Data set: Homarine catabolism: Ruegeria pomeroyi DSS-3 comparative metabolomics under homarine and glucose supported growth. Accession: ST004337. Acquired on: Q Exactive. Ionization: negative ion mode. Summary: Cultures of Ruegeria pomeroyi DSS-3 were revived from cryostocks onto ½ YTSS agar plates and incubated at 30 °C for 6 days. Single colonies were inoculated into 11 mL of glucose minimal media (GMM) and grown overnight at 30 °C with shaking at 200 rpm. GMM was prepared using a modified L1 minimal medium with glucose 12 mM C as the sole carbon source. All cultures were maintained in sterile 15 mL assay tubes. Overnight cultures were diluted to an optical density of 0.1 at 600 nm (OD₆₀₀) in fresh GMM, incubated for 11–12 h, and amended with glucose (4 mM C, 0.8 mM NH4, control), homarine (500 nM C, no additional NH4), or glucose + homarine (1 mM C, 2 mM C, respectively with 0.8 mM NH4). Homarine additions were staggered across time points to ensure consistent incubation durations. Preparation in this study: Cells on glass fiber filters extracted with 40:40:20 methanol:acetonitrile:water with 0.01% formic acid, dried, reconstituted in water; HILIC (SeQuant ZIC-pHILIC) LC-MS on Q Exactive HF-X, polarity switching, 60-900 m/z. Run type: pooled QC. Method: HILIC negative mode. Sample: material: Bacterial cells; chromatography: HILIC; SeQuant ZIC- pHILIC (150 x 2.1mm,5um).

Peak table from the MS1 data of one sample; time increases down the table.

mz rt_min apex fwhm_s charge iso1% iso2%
144.975 12.01 6.1e4 25 - - -
94.996 12.01 3.5e4 12 - - -
370.869 12.02 1.8e5 42 - - -
133.032 12.02 7.3e4 18 - - -
108.995 12.04 6.1e4 49 - - -
156.954 12.04 5.0e4 12 - - -
61.026 12.04 4.6e4 10 - - -
154.011 12.06 6.4e4 11 - - -
61.006 12.06 5.3e4 9 - - -
175.954 12.06 4.9e4 13 - - -
166.957 12.06 4.7e4 16 - - -
294.888 12.07 9.0e4 37 - - -
254.907 12.07 5.0e4 18 - - -
312.899 12.09 1.1e5 45 - - -
136.936 12.09 6.1e4 52 - - -
228.931 12.09 5.1e4 6 - - -
129.091 12.11 7.2e4 14 - - -
171.006 12.11 6.5e4 9 - - -
371.868 12.11 5.3e4 32 - - -
95.984 12.11 4.9e4 16 - - -
274.105 12.12 2.0e5 12 - - -
156.951 12.12 6.1e4 18 - - -
171.138 12.12 4.4e4 31 - - -
311.902 12.14 1.8e5 47 - - -
293.891 12.14 1.3e5 44 - - -
332.884 12.14 1.2e5 15 - - -
210.059 12.14 1.1e5 18 - - -
354.866 12.14 7.3e4 18 - - -
156.996 12.15 6.4e4 34 - - -
123.850 12.15 3.7e4 10 - - -
102.026 12.17 6.8e4 9 - - -
72.008 12.17 6.7e4 10 - - -
117.091 12.17 5.0e4 41 - - -
78.966 12.19 1.8e5 32 - - -
120.037 12.19 5.4e4 8 - - -
210.913 12.19 5.2e4 8 - - -
313.931 12.20 1.1e5 60 - - -
134.972 12.20 9.2e4 57 - - -
190.073 12.20 6.8e4 7 - - -
187.062 12.20 6.4e4 6 - - -
